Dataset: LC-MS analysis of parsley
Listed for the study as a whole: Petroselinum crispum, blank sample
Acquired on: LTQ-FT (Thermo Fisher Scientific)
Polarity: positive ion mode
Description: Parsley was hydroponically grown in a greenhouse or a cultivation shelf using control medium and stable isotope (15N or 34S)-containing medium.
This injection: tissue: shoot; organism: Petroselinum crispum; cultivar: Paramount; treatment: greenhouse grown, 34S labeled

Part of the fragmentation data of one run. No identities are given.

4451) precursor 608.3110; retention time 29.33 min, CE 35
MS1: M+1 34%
mz | Rel. Int.
:--- | :---
239.2072 | 1.00

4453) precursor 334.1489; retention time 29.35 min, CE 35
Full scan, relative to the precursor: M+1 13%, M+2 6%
mz | Rel. Int.
:--- | :---
136.9967 | 1.00
180.0420 | 0.03
316.0083 | 0.04

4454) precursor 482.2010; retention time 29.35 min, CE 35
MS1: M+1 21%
mz | Rel. Int.
:--- | :---
166.0561 | 1.00
319.9960 | 0.09
363.9856 | 0.05
400.0061 | 0.04
464.2177 | 0.15

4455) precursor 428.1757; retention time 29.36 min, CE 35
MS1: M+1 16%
mz | Rel. Int.
:--- | :---
162.9540 | 0.16
266.0469 | 0.06
302.8799 | 0.08
320.1107 | 0.16
320.8206 | 1.00
337.7507 | 0.07
338.3666 | 0.16
339.0002 | 0.87
356.1588 | 0.05
409.9676 | 0.05

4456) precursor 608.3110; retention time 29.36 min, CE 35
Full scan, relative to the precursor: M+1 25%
mz | Rel. Int.
:--- | :---
239.1599 | 1.00

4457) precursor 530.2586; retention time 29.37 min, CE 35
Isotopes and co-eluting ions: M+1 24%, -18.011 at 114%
mz | Rel. Int.
:--- | :---
166.0493 | 1.00
167.0598 | 0.11
311.1280 | 0.08
346.3971 | 0.04
512.0002 | 0.19

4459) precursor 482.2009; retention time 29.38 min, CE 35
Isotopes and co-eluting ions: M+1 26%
mz | Rel. Int.
:--- | :---
166.0899 | 1.00
320.1739 | 0.04
463.9992 | 0.07

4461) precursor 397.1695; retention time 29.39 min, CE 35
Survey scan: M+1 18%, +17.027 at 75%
mz | Rel. Int.
:--- | :---
213.1900 | 0.14
216.9796 | 0.12
228.8665 | 0.30
235.2552 | 0.19
267.9416 | 0.13
278.9346 | 0.19
286.2331 | 0.11
320.7439 | 0.22
361.3151 | 0.20
379.2597 | 1.00

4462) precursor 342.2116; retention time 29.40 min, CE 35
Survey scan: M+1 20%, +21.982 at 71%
mz | Rel. Int.
:--- | :---
116.9546 | 0.14
134.9045 | 1.00
163.0091 | 0.05
180.1902 | 0.06
295.8330 | 0.06
296.7080 | 0.29
314.3430 | 0.08
324.2537 | 0.21
325.0928 | 0.08
333.1356 | 0.04

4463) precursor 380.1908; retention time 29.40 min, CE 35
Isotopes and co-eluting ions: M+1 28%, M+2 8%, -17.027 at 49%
mz | Rel. Int.
:--- | :---
116.0469 | 0.11
155.0560 | 0.12
182.9688 | 0.28
218.2022 | 0.21
265.0465 | 0.11
334.4127 | 0.23
337.8415 | 0.14
362.1366 | 1.00
362.7832 | 0.24
369.8471 | 0.13

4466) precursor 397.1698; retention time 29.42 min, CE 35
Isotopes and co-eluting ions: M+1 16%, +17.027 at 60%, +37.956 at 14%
mz | Rel. Int.
:--- | :---
175.8672 | 0.20
228.9283 | 0.24
234.0853 | 0.10
235.1448 | 0.45
273.3012 | 0.18
311.0699 | 0.12
324.8762 | 0.15
361.1289 | 0.11
379.1872 | 1.00
380.1340 | 0.22

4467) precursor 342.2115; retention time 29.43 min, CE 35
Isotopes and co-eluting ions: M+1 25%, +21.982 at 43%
mz | Rel. Int.
:--- | :---
116.8748 | 0.09
134.8871 | 1.00
180.0919 | 0.05
296.7084 | 0.33
324.2351 | 0.20
325.0919 | 0.05

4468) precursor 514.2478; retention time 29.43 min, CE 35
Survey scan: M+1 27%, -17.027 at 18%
mz | Rel. Int.
:--- | :---
166.0197 | 0.78
334.0385 | 0.46
352.1791 | 0.45
362.3350 | 0.35
382.2694 | 0.74
385.0435 | 0.42
396.2430 | 0.47
478.0710 | 0.38
496.0266 | 1.00
497.0195 | 0.47

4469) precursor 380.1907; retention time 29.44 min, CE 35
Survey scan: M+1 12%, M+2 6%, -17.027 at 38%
mz | Rel. Int.
:--- | :---
165.1122 | 0.15
182.9850 | 0.23
215.0466 | 0.18
217.0184 | 0.17
217.9962 | 0.39
260.1116 | 0.10
315.6823 | 0.14
362.1660 | 1.00
363.1711 | 0.17
370.8086 | 0.25

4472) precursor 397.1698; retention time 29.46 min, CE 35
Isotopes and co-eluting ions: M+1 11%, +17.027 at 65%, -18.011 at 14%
mz | Rel. Int.
:--- | :---
235.2439 | 0.09
258.7435 | 0.07
282.1957 | 0.08
295.1671 | 0.07
307.0047 | 0.18
336.7953 | 0.07
378.1739 | 0.09
379.2011 | 1.00
387.9363 | 0.10
389.0177 | 0.08

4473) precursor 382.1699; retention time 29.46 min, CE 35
mz | Rel. Int.
:--- | :---
157.0802 | 0.05
166.0813 | 0.03
167.0821 | 0.10
174.8860 | 0.08
220.1666 | 1.00
364.3275 | 0.12

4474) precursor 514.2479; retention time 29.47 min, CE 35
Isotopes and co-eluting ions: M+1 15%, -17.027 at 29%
mz | Rel. Int.
:--- | :---
166.0423 | 1.00
299.0304 | 0.22
345.9293 | 0.24
351.9759 | 0.55
382.2531 | 0.52
416.3893 | 0.30
467.9495 | 0.19
477.2654 | 0.25
496.0378 | 0.39
496.8770 | 0.27

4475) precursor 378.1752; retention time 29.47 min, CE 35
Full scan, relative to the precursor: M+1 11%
mz | Rel. Int.
:--- | :---
137.0390 | 0.24
181.1239 | 0.19
216.0559 | 0.12
216.9816 | 0.30
272.0081 | 0.13
276.0497 | 0.20
360.2721 | 1.00
361.0932 | 0.29
363.2027 | 0.11
368.8633 | 0.09

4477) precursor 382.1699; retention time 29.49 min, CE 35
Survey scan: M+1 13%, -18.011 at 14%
mz | Rel. Int.
:--- | :---
167.0503 | 0.06
174.8030 | 0.04
202.0773 | 0.03
220.0947 | 1.00
346.2901 | 0.06
364.3001 | 0.14

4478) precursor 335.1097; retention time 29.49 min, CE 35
mz | Rel. Int.
:--- | :---
136.9959 | 1.00
138.0722 | 0.37
281.2096 | 0.04
288.2848 | 0.04
289.0854 | 0.05
304.1028 | 0.04
307.0311 | 0.08
316.2834 | 0.08
317.0244 | 0.37
326.0429 | 0.07

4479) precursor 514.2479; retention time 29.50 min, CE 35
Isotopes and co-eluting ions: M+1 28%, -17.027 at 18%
mz | Rel. Int.
:--- | :---
166.0414 | 1.00
168.1451 | 0.13
184.8070 | 0.13
187.1971 | 0.16
363.2199 | 0.14
382.3072 | 0.24
470.0845 | 0.15
474.1567 | 0.18
478.2698 | 0.14
496.0480 | 0.86

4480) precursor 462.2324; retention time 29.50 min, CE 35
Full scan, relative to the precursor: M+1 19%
mz | Rel. Int.
:--- | :---
166.1075 | 1.00
167.0252 | 0.78
287.0325 | 0.47
296.8781 | 0.09
300.9927 | 0.21
348.3730 | 0.05
359.0864 | 0.03
425.8985 | 0.04
427.1115 | 0.04
445.3754 | 0.32

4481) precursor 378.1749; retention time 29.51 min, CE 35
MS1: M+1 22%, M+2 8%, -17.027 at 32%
mz | Rel. Int.
:--- | :---
137.1502 | 0.19
180.9274 | 0.57
190.9540 | 0.10
215.9999 | 0.13
217.1897 | 0.17
276.0305 | 0.08
289.0664 | 0.13
360.3589 | 1.00
361.1042 | 0.69
363.0599 | 0.08

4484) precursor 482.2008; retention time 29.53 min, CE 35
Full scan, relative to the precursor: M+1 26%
mz | Rel. Int.
:--- | :---
166.0946 | 0.78
167.0651 | 0.66
351.1328 | 0.12
365.0380 | 0.15
401.1237 | 0.13
422.9921 | 0.19
437.2429 | 0.12
438.3323 | 0.13
465.1512 | 1.00
474.8384 | 0.14

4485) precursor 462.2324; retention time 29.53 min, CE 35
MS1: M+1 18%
mz | Rel. Int.
:--- | :---
166.0095 | 1.00
167.0789 | 0.83
287.0475 | 0.24
296.7349 | 0.07
297.7791 | 0.07
300.9896 | 0.11
312.2312 | 0.09
433.1011 | 0.06
444.8062 | 0.15
445.4382 | 0.27

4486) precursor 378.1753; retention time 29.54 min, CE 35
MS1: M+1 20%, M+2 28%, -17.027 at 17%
mz | Rel. Int.
:--- | :---
136.8871 | 0.21
180.9313 | 0.71
190.9156 | 0.14
217.1797 | 0.31
271.8367 | 0.29
275.9328 | 1.00
289.0737 | 0.20
302.2065 | 0.14
311.9609 | 0.29
361.2086 | 0.54

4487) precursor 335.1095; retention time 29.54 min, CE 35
mz | Rel. Int.
:--- | :---
136.9646 | 1.00
138.0802 | 0.30
172.9776 | 0.15
275.6996 | 0.05
286.9931 | 0.07
289.1195 | 0.09
292.3034 | 0.04
299.2853 | 0.06
316.1199 | 0.10
317.2494 | 0.20

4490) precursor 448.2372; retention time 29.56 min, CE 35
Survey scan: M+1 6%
mz | Rel. Int.
:--- | :---
166.1263 | 0.04
269.2005 | 1.00
430.3490 | 0.12
431.0714 | 0.18

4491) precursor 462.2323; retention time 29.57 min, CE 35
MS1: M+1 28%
mz | Rel. Int.
:--- | :---
134.9088 | 0.04
166.0172 | 1.00
167.1532 | 0.55
287.0913 | 0.09
296.8450 | 0.04
300.9858 | 0.06
381.0921 | 0.04
427.2117 | 0.04
445.3065 | 0.34

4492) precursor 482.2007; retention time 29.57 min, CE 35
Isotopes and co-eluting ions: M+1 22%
mz | Rel. Int.
:--- | :---
165.9800 | 1.00
167.0766 | 0.91
333.3502 | 0.06
351.0818 | 0.27
409.8579 | 0.07
435.4125 | 0.06
437.1773 | 0.16
438.7209 | 0.06
447.0789 | 0.10
465.2842 | 0.44

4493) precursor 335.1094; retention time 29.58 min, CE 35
mz | Rel. Int.
:--- | :---
136.9442 | 1.00
138.0113 | 0.18
173.0352 | 0.07
289.2272 | 0.03
316.3524 | 0.07
317.1470 | 0.20
325.2429 | 0.04

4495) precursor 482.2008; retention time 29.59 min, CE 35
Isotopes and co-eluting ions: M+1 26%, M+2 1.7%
mz | Rel. Int.
:--- | :---
166.0919 | 1.00
167.0927 | 0.69
317.9897 | 0.09
321.3239 | 0.28
351.3205 | 0.11
368.0847 | 0.10
401.2502 | 0.07
418.9298 | 0.09
451.3097 | 0.11
465.1937 | 0.52

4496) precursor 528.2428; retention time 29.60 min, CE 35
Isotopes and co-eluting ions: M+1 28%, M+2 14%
mz | Rel. Int.
:--- | :---
153.1985 | 0.04
164.9997 | 0.07
166.0975 | 1.00
200.9402 | 0.55
362.3016 | 0.04
363.0931 | 0.06
510.3370 | 0.04

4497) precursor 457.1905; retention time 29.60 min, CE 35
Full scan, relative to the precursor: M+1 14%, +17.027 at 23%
mz | Rel. Int.
:--- | :---
144.9235 | 0.19
295.2376 | 0.58
317.0931 | 0.11
325.0664 | 0.24
339.1055 | 0.58
407.0219 | 0.11
412.7744 | 0.18
421.2665 | 0.18
436.1400 | 0.14
439.2157 | 1.00

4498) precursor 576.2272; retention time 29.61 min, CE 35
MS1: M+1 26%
mz | Rel. Int.
:--- | :---
166.0480 | 1.00
216.9211 | 0.03
249.0374 | 0.04
357.3495 | 0.06
414.2122 | 0.08
444.3503 | 0.03
558.1174 | 0.11

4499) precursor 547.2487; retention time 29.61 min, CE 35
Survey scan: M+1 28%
mz | Rel. Int.
:--- | :---
166.1500 | 0.17
202.1050 | 0.07
218.8789 | 0.17
220.1017 | 0.60
374.1560 | 0.05
382.0234 | 1.00
486.1332 | 0.05
503.2686 | 0.04
515.8524 | 0.04
529.1921 | 0.20

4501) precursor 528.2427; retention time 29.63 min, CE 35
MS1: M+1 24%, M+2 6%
mz | Rel. Int.
:--- | :---
166.0387 | 1.00
167.1613 | 0.03
182.8441 | 0.04
201.0115 | 0.35
362.8394 | 0.05
365.8112 | 0.04

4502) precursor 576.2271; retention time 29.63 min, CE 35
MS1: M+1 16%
mz | Rel. Int.
:--- | :---
166.0125 | 1.00
344.9423 | 0.03
357.2485 | 0.03
392.6730 | 0.03
395.8884 | 0.04
414.2572 | 0.04
444.1229 | 0.03
557.6664 | 0.05

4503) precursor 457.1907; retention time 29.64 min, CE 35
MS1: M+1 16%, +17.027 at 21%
mz | Rel. Int.
:--- | :---
259.1595 | 0.08
281.2617 | 0.17
321.1616 | 0.23
334.2897 | 0.11
338.9513 | 0.72
373.1752 | 0.09
390.3233 | 0.09
438.4551 | 0.18
439.3280 | 1.00
440.2895 | 0.11

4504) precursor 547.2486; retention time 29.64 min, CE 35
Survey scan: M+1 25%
mz | Rel. Int.
:--- | :---
165.9940 | 0.18
200.9905 | 0.06
218.8636 | 0.07
220.1102 | 0.43
243.8255 | 0.07
371.1636 | 0.06
381.8709 | 1.00
466.3813 | 0.06
529.1814 | 0.12
530.0757 | 0.05

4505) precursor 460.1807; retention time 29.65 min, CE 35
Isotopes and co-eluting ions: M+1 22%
mz | Rel. Int.
:--- | :---
166.0313 | 1.00
194.1175 | 0.37
235.0605 | 0.28
253.1581 | 0.22
298.2318 | 0.39
309.3295 | 0.15
313.2130 | 0.59
328.2945 | 0.13
361.2708 | 0.41
442.1679 | 0.31

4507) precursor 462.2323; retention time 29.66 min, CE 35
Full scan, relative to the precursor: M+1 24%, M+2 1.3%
mz | Rel. Int.
:--- | :---
134.9282 | 0.07
165.9805 | 1.00
296.7463 | 0.08

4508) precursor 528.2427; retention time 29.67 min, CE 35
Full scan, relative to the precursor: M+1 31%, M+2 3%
mz | Rel. Int.
:--- | :---
153.0942 | 0.06
164.9212 | 0.06
166.0215 | 1.00
200.9979 | 0.55

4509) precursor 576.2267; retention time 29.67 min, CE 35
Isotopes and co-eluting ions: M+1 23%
mz | Rel. Int.
:--- | :---
166.0130 | 1.00
357.0286 | 0.03
414.2703 | 0.09
558.0909 | 0.06

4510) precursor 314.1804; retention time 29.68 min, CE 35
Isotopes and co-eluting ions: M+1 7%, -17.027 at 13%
mz | Rel. Int.
:--- | :---
134.9666 | 0.27
166.0410 | 0.04
268.1516 | 0.05
278.9748 | 0.16
296.7059 | 1.00

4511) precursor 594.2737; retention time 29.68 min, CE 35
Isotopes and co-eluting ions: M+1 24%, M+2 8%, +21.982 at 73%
mz | Rel. Int.
:--- | :---
266.7988 | 0.32
294.9520 | 0.05
296.2225 | 0.42
296.9297 | 1.00
428.4008 | 0.15
429.0135 | 0.32
432.1132 | 0.04
461.9489 | 0.05
575.8770 | 0.05

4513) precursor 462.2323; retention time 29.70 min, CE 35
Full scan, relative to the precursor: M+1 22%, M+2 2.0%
mz | Rel. Int.
:--- | :---
134.9488 | 0.05
165.9462 | 1.00
297.0502 | 0.03

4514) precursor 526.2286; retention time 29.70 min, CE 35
mz | Rel. Int.
:--- | :---
166.0315 | 1.00
482.3830 | 0.04
508.2468 | 0.05

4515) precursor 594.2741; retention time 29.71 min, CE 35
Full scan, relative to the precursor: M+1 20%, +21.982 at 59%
mz | Rel. Int.
:--- | :---
266.9104 | 0.15
296.7055 | 1.00
428.0712 | 0.05
428.8980 | 0.15
462.0626 | 0.07
576.2483 | 0.03

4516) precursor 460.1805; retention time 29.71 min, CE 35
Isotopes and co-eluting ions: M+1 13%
mz | Rel. Int.
:--- | :---
129.8262 | 0.27
166.1872 | 0.59
194.0261 | 0.92
206.9421 | 0.20
245.0509 | 0.23
313.2351 | 0.37
361.1025 | 0.28
379.0682 | 0.87
397.1669 | 0.47
442.0544 | 1.00

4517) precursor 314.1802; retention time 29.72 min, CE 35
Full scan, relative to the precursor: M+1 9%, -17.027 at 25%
mz | Rel. Int.
:--- | :---
116.9806 | 0.08
134.9307 | 1.00
152.0053 | 0.19
181.1116 | 0.11
232.8851 | 0.10
272.3369 | 0.07
276.9690 | 0.07
279.0787 | 0.40
286.2819 | 0.33
308.3458 | 0.10

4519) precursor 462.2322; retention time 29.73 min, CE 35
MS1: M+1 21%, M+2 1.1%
mz | Rel. Int.
:--- | :---
134.9060 | 0.04
165.9601 | 1.00
296.9530 | 0.05

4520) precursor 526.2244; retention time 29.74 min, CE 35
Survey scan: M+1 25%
mz | Rel. Int.
:--- | :---
165.9936 | 1.00
379.2308 | 0.07
450.8132 | 0.04
482.2466 | 0.09
508.1193 | 0.06

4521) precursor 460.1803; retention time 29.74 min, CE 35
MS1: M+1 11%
mz | Rel. Int.
:--- | :---
166.1125 | 0.45
176.1777 | 0.44
194.0418 | 0.53
313.1573 | 0.96
328.3965 | 0.29
361.0804 | 1.00
379.1351 | 0.40
397.1579 | 0.39
415.5050 | 0.21
442.2448 | 0.93

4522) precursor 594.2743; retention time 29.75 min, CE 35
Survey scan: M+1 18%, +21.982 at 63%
mz | Rel. Int.
:--- | :---
266.8516 | 0.25
295.3172 | 0.07
296.2384 | 0.30
296.8698 | 1.00
298.0851 | 0.07
428.6769 | 0.28
576.2613 | 0.05

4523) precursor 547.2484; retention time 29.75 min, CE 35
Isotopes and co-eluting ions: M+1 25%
mz | Rel. Int.
:--- | :---
166.0488 | 0.07
167.0997 | 0.05
202.1949 | 0.04
220.1695 | 0.56
381.9550 | 1.00
385.1464 | 0.05
528.5214 | 0.05
529.2095 | 0.03

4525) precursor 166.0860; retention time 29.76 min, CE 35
mz | Rel. Int.
:--- | :---
119.9735 | 1.00
148.9441 | 0.04

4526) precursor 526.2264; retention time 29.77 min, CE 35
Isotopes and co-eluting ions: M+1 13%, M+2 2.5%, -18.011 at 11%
mz | Rel. Int.
:--- | :---
166.0662 | 1.00
379.1225 | 0.06
482.3009 | 0.09
490.2761 | 0.04
508.1515 | 0.08

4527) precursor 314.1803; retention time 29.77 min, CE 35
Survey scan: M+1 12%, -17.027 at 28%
mz | Rel. Int.
:--- | :---
134.8619 | 0.30
152.0621 | 0.15
181.0849 | 0.13
270.8157 | 0.07
272.9461 | 0.08
277.9764 | 0.08
278.8916 | 0.24
286.2343 | 0.26
296.2980 | 1.00
297.0413 | 0.72

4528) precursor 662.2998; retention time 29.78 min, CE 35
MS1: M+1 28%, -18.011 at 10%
mz | Rel. Int.
:--- | :---
263.0657 | 0.26
280.9783 | 0.36
294.9689 | 0.16
298.8890 | 0.17
310.9887 | 0.12
346.3018 | 0.29
352.9328 | 0.16
442.9631 | 0.15
608.5672 | 0.13
644.1292 | 1.00

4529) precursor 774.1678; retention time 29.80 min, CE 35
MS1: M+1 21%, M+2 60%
mz | Rel. Int.
:--- | :---
558.0742 | 0.04
570.0814 | 0.35
645.0978 | 1.00
699.2236 | 0.17
756.1666 | 0.06

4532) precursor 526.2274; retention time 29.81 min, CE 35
mz | Rel. Int.
:--- | :---
166.0453 | 1.00
379.1757 | 0.10
439.2759 | 0.03
482.3146 | 0.17
508.0888 | 0.09

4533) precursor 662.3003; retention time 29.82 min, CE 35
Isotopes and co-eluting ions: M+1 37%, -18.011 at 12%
mz | Rel. Int.
:--- | :---
192.9749 | 0.28
280.9150 | 0.73
298.7012 | 0.63
316.9697 | 0.24
347.2704 | 0.23
479.0089 | 0.70
497.3008 | 0.24
500.5494 | 0.29
643.8459 | 1.00
644.4620 | 0.52

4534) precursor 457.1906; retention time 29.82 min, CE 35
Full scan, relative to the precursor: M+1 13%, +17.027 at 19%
mz | Rel. Int.
:--- | :---
176.8332 | 0.09
208.7906 | 0.09
277.2933 | 0.09
295.1534 | 0.23
321.1104 | 0.36
324.8549 | 0.28
339.0295 | 1.00
409.1441 | 0.08
439.1024 | 0.66
440.1087 | 0.25

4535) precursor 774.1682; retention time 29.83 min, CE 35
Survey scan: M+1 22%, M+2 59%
mz | Rel. Int.
:--- | :---
558.0864 | 0.03
570.1548 | 0.32
645.1675 | 1.00
681.2624 | 0.03
699.2079 | 0.16
756.2148 | 0.09

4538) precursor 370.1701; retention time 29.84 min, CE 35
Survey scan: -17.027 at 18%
mz | Rel. Int.
:--- | :---
163.0299 | 0.16
190.1160 | 0.15
191.0396 | 0.42
299.0573 | 0.27
317.0640 | 0.24
324.1067 | 0.28
334.3522 | 0.20
334.9549 | 1.00
352.2345 | 0.97
352.9543 | 0.67

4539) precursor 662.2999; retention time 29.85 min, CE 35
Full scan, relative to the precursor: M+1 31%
mz | Rel. Int.
:--- | :---
263.2038 | 0.56
280.9303 | 0.37
299.1345 | 0.52
346.3942 | 0.39
478.6563 | 0.68
486.0665 | 0.42
499.8096 | 0.40
602.9462 | 0.46
614.1050 | 0.39
644.1998 | 1.00

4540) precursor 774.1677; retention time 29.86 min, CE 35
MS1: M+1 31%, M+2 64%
mz | Rel. Int.
:--- | :---
558.1826 | 0.05
570.1523 | 0.35
645.1210 | 1.00
681.1308 | 0.03
699.1921 | 0.13
756.1403 | 0.08

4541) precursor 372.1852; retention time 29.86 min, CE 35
mz | Rel. Int.
:--- | :---
166.0836 | 0.22
210.1408 | 0.23
258.2840 | 0.11
258.9095 | 0.10
294.8796 | 0.32
296.0894 | 0.10
297.0791 | 0.15
327.1419 | 0.13
354.1399 | 1.00
355.0712 | 0.16

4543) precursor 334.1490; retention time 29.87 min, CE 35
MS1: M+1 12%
mz | Rel. Int.
:--- | :---
136.9214 | 1.00
179.9736 | 0.03

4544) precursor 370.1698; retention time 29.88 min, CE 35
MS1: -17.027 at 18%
mz | Rel. Int.
:--- | :---
172.9135 | 0.12
191.0667 | 0.54
208.1760 | 0.10
298.8321 | 0.36
310.2923 | 0.10
316.9065 | 0.38
326.3466 | 0.06
335.1559 | 1.00
352.0116 | 0.51
352.8233 | 0.96

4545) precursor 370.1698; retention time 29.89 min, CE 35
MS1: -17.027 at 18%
mz | Rel. Int.
:--- | :---
165.9987 | 0.23
210.0824 | 0.18
222.9309 | 0.12
258.8193 | 0.26
294.7438 | 0.97
309.2572 | 0.11
327.1061 | 0.17
328.0743 | 0.10
354.1952 | 1.00
354.8219 | 0.63

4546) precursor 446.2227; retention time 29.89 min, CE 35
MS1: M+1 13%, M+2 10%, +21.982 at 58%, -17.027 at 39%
mz | Rel. Int.
:--- | :---
152.1423 | 0.34
166.1578 | 0.23
248.1933 | 0.23
296.7079 | 0.31
314.3254 | 0.45
359.9023 | 0.46
364.3115 | 0.21
371.1263 | 0.39
400.2923 | 0.42
428.1335 | 1.00

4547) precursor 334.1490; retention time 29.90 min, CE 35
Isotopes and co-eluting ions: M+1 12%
mz | Rel. Int.
:--- | :---
136.9520 | 1.00
138.0631 | 0.44
173.0170 | 0.20
190.9189 | 0.04
287.2234 | 0.05
292.1805 | 0.03
307.1580 | 0.03
316.2173 | 0.06
317.1790 | 0.25
318.0691 | 0.05

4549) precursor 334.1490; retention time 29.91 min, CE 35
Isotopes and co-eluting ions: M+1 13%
mz | Rel. Int.
:--- | :---
136.9783 | 1.00

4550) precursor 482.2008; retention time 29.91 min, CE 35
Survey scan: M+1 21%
mz | Rel. Int.
:--- | :---
165.9682 | 1.00
319.8915 | 0.04
350.0422 | 0.04
464.0846 | 0.08

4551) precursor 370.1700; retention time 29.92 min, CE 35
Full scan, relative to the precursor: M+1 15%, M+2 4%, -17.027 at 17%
mz | Rel. Int.
:--- | :---
154.9867 | 0.18
191.0157 | 0.50
208.1159 | 0.14
297.1859 | 0.09
299.0724 | 0.33
317.0096 | 0.22
334.2432 | 0.31
335.0919 | 1.00
352.2241 | 0.61
352.8325 | 0.86

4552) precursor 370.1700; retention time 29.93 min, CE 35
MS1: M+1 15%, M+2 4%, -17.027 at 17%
mz | Rel. Int.
:--- | :---
166.0845 | 0.11
192.1601 | 0.11
210.0428 | 0.10
258.7535 | 0.26
294.8632 | 1.00
326.0873 | 0.10
327.0747 | 0.25
337.1014 | 0.25
354.0485 | 0.91
354.8400 | 0.41

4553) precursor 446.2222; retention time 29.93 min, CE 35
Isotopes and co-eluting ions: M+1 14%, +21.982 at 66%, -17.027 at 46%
mz | Rel. Int.
:--- | :---
152.1244 | 0.15
166.0979 | 0.15
266.1136 | 0.12
284.1788 | 0.16
296.8052 | 0.30
314.1865 | 0.62
371.3498 | 0.22
428.3176 | 1.00
429.0703 | 0.11
430.7400 | 0.11

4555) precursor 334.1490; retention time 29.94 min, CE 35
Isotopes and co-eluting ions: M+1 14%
mz | Rel. Int.
:--- | :---
136.9100 | 1.00

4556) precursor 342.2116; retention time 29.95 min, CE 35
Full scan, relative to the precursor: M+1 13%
mz | Rel. Int.
:--- | :---
116.9542 | 0.08
134.9198 | 1.00
179.0321 | 0.03
180.0330 | 0.04
296.0000 | 0.04
296.8298 | 0.22
306.9159 | 0.04
314.2824 | 0.08
323.1965 | 0.04
324.2683 | 0.15

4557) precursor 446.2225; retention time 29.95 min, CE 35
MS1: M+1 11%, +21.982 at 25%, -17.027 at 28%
mz | Rel. Int.
:--- | :---
151.9978 | 0.39
166.1886 | 0.13
268.1843 | 0.16
296.8515 | 0.28
314.1725 | 1.00
350.9384 | 0.21
371.0656 | 0.13
428.3206 | 0.20
429.1648 | 0.12
437.2771 | 0.26

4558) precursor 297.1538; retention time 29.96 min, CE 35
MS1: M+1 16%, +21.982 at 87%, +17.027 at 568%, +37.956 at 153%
mz | Rel. Int.
:--- | :---
132.8595 | 0.08
151.0196 | 0.09
237.0143 | 0.07
251.1429 | 0.16
252.9975 | 0.07
261.1838 | 0.19
269.1141 | 0.09
279.1318 | 1.00
280.2910 | 0.09
288.2600 | 0.12

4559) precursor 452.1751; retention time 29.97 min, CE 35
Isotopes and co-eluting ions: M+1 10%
mz | Rel. Int.
:--- | :---
237.0763 | 0.05
272.9088 | 0.04
289.9250 | 0.04
291.2039 | 1.00
302.8410 | 0.03
319.1127 | 0.10
320.2565 | 0.12
408.2422 | 0.04
434.3490 | 0.05

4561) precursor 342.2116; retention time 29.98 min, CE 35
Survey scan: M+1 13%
mz | Rel. Int.
:--- | :---
116.9815 | 0.10
134.9417 | 1.00
179.9606 | 0.04
230.9691 | 0.05
295.9595 | 0.05
296.8216 | 0.22
306.7891 | 0.09
323.1971 | 0.03
324.3406 | 0.15
325.1561 | 0.04

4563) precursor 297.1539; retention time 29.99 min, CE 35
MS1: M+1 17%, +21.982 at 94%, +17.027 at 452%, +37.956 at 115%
mz | Rel. Int.
:--- | :---
134.9992 | 0.04
190.8777 | 0.05
221.2267 | 0.04
237.0368 | 0.08
249.2807 | 0.05
251.2243 | 0.24
253.2167 | 0.08
256.0849 | 0.04
279.1766 | 1.00
280.1575 | 0.10

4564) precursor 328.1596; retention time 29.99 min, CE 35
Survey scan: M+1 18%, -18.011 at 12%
mz | Rel. Int.
:--- | :---
117.1291 | 0.03
134.9779 | 0.23
148.9311 | 1.00
166.0621 | 0.05
270.2599 | 0.06
292.2214 | 0.04
292.9341 | 0.04
309.9783 | 0.38
311.2611 | 0.08

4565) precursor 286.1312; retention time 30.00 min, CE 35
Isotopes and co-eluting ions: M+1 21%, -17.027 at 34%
mz | Rel. Int.
:--- | :---
121.8907 | 0.53
124.0355 | 0.12
155.1546 | 0.12
197.1673 | 0.14
211.0741 | 0.18
240.1340 | 0.13
250.0868 | 0.15
250.9293 | 0.26
268.1457 | 1.00
268.8822 | 0.88

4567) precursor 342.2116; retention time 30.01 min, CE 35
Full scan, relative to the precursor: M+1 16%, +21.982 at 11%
mz | Rel. Int.
:--- | :---
116.8917 | 0.08
134.8934 | 1.00
180.0575 | 0.04
231.1646 | 0.10
288.9575 | 0.03
296.8718 | 0.32
306.8490 | 0.19
323.2108 | 0.04
324.1902 | 0.15
324.8775 | 0.13

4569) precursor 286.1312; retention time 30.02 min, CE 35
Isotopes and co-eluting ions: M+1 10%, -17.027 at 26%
mz | Rel. Int.
:--- | :---
121.9696 | 0.50
124.0917 | 0.12
197.0612 | 0.22
240.1274 | 0.10
243.1464 | 0.14
250.8865 | 0.56
258.1159 | 0.18
267.1310 | 0.26
268.1162 | 0.89
268.9427 | 1.00

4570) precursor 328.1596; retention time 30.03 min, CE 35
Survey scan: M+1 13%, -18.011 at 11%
mz | Rel. Int.
:--- | :---
133.1040 | 0.04
134.9253 | 0.23
148.9594 | 1.00
165.8812 | 0.05
216.1030 | 0.04
229.0900 | 0.04
292.9738 | 0.05
296.7216 | 0.05
309.1654 | 0.06
311.3439 | 0.04

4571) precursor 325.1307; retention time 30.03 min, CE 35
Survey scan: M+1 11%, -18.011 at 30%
mz | Rel. Int.
:--- | :---
268.1325 | 1.00
269.1876 | 0.32

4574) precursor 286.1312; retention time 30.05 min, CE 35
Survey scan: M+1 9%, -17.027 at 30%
mz | Rel. Int.
:--- | :---
121.9843 | 0.51
165.0553 | 0.13
197.0448 | 0.14
240.1540 | 0.13
241.9370 | 0.11
243.3073 | 0.15
250.9108 | 0.20
268.1624 | 1.00
269.0419 | 0.64
277.0804 | 0.15

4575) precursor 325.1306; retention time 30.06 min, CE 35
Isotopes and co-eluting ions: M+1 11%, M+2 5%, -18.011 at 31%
mz | Rel. Int.
:--- | :---
268.1232 | 1.00
269.1477 | 0.38

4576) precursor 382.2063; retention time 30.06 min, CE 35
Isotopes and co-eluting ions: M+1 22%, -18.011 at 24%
mz | Rel. Int.
:--- | :---
167.0247 | 0.12
202.0344 | 0.06
202.8808 | 0.06
220.0750 | 1.00
234.2212 | 0.08
310.1493 | 0.07
316.2321 | 0.10
328.3965 | 0.11
346.3589 | 0.15
364.2231 | 0.61

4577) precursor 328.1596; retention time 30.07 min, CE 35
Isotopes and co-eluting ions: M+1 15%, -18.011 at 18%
mz | Rel. Int.
:--- | :---
102.9528 | 0.04
116.9320 | 0.04
130.9983 | 0.07
134.8743 | 0.15
148.9330 | 1.00
251.7690 | 0.04
283.0504 | 0.11
300.1689 | 0.05
309.3412 | 0.05
318.9737 | 0.08

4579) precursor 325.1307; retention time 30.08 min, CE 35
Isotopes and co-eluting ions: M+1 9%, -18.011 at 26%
mz | Rel. Int.
:--- | :---
268.1691 | 1.00
269.2217 | 0.27

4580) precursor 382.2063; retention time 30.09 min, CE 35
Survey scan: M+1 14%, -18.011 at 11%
mz | Rel. Int.
:--- | :---
167.0326 | 0.24
220.1902 | 1.00
291.9916 | 0.07
292.9998 | 0.09
310.1786 | 0.12
311.2256 | 0.08
322.3385 | 0.08
328.0298 | 0.11
364.2828 | 0.78
365.0236 | 0.16

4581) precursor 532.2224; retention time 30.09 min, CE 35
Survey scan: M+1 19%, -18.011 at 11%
mz | Rel. Int.
:--- | :---
190.9643 | 0.10
280.9990 | 0.14
299.2572 | 0.14
317.0911 | 0.17
334.9536 | 0.52
352.7304 | 1.00
414.1877 | 0.10
488.3697 | 0.17
497.1459 | 0.10
514.4326 | 0.23

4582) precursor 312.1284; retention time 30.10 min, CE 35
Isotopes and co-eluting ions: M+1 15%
mz | Rel. Int.
:--- | :---
182.1005 | 0.04
183.0174 | 0.06
230.9993 | 0.25
249.0657 | 0.10
259.0309 | 0.05
276.9140 | 1.00
294.1556 | 0.04
